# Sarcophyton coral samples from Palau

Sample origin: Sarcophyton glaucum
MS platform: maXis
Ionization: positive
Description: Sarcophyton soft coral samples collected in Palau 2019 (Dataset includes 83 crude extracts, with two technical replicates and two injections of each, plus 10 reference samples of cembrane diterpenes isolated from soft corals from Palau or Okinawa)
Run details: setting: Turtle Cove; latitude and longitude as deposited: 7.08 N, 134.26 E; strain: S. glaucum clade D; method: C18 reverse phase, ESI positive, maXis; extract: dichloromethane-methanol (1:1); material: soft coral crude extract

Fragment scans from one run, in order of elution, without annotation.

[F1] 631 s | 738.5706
{"mass_to_charge": [184.0506, 358.2982, 359.3033, 407.2713, 408.2864, 482.3220, 483.3289, 484.3302, 614.5486, 615.5528, 616.5580, 663.5233, 664.5337, 738.5696], "ab": [3.85, 23.80, 3.09, 2.53, 2.51, 26.78, 7.53, 2.72, 31.18, 11.79, 2.82, 3.66, 3.45, 100.00]}

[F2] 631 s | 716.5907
{"mass_to_charge": [150.0315, 157.0976, 168.0444, 169.0504, 336.3149, 337.3182, 369.3467, 460.3387, 461.3451, 592.5681, 713.5292, 714.5289, 715.0353, 716.5994], "ab": [6.79, 2.07, 20.61, 2.14, 100.00, 22.41, 2.02, 19.81, 5.63, 1.44, 4.57, 2.91, 1.35, 2.17]}

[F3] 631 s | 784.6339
{"mass_to_charge": [184.0510, 259.2256, 276.2523, 277.2547, 294.2693, 328.3114, 424.3750, 586.5538, 587.5567, 588.5649, 604.5675, 605.5657, 766.6201, 767.6276], "ab": [13.46, 17.18, 100.00, 13.20, 16.53, 9.83, 17.98, 34.89, 13.23, 10.79, 17.18, 12.93, 7.76, 9.14]}

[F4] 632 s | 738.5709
{"mass_to_charge": [184.0506, 358.2983, 359.3036, 360.3140, 407.2724, 408.2891, 482.3240, 483.3310, 614.5486, 615.5492, 616.5579, 663.5114, 664.5234, 738.5714], "ab": [5.20, 21.00, 4.76, 2.68, 3.05, 4.20, 27.49, 6.98, 35.86, 13.38, 2.90, 2.69, 2.97, 100.00]}

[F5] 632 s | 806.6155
{"mass_to_charge": [210.1650, 358.2969, 482.3266, 499.3366, 614.5511, 615.5573, 738.5736, 739.5751, 740.5726, 803.5386, 803.5871, 804.6011, 804.7005, 806.6162], "ab": [2.29, 1.96, 5.51, 3.87, 4.08, 2.95, 28.83, 15.98, 5.56, 4.05, 5.89, 3.92, 2.08, 100.00]}

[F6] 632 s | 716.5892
{"mass_to_charge": [150.0327, 168.0440, 336.3158, 337.3183, 369.3374, 460.3393, 461.3489, 578.5173, 579.4409, 608.4076, 713.5220, 714.0256, 714.5248, 715.0292], "ab": [4.24, 16.39, 100.00, 19.14, 2.79, 12.08, 4.41, 2.91, 3.38, 4.22, 9.97, 4.32, 9.84, 3.08]}

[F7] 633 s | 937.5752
{"mass_to_charge": [492.2109, 556.1957, 595.2145, 596.2130, 609.2300, 610.2390, 627.2455, 628.2491, 629.2381, 630.2352, 631.2141, 659.2746, 660.2785, 661.2689], "ab": [10.79, 5.49, 11.10, 6.53, 12.52, 7.22, 100.00, 41.02, 13.13, 7.26, 6.18, 41.50, 16.63, 6.07]}

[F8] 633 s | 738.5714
{"mass_to_charge": [184.0491, 315.1838, 358.2984, 359.2997, 407.2731, 482.3257, 483.3245, 614.5460, 615.5515, 616.5515, 663.5243, 664.5226, 735.5450, 738.5684], "ab": [4.20, 3.43, 18.44, 3.34, 4.61, 23.63, 5.29, 30.64, 13.40, 3.52, 3.33, 5.29, 3.88, 100.00]}

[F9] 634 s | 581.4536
{"mass_to_charge": [95.0554, 173.1119, 196.0756, 264.2522, 282.2646, 323.1835, 325.2016, 326.2011, 327.2090, 563.4452, 564.4429, 578.6610, 579.4432, 581.4529], "ab": [3.54, 4.41, 4.34, 4.80, 4.45, 7.53, 22.66, 5.50, 5.11, 4.06, 4.87, 6.06, 50.29, 100.00]}

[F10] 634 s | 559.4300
{"mass_to_charge": [147.0889, 163.1260, 272.2431, 284.2769, 301.1995, 302.2724, 303.1808, 303.2760, 304.1847, 538.5160, 556.4558, 556.5539, 557.4535, 559.4338], "ab": [3.67, 4.19, 5.75, 5.28, 3.58, 7.54, 70.51, 3.96, 17.71, 3.72, 6.45, 4.33, 14.37, 100.00]}

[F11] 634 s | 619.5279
{"mass_to_charge": [331.9426, 363.2767, 364.2787, 393.9618, 413.9671, 475.9876, 477.9838, 540.0037, 557.4509, 558.0141, 560.4991, 616.4994, 617.4725, 619.5267], "ab": [10.36, 37.77, 13.12, 13.17, 11.89, 15.47, 36.11, 71.88, 14.97, 21.81, 35.08, 11.77, 46.22, 100.00]}

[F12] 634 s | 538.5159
{"mass_to_charge": [252.2527, 253.2551, 256.2493, 264.2525, 265.2562, 266.2582, 282.2648, 283.2690, 520.5081, 521.5077, 536.6116], "ab": [10.79, 2.05, 1.87, 100.00, 19.63, 1.75, 16.10, 3.24, 2.42, 1.29, 5.04]}
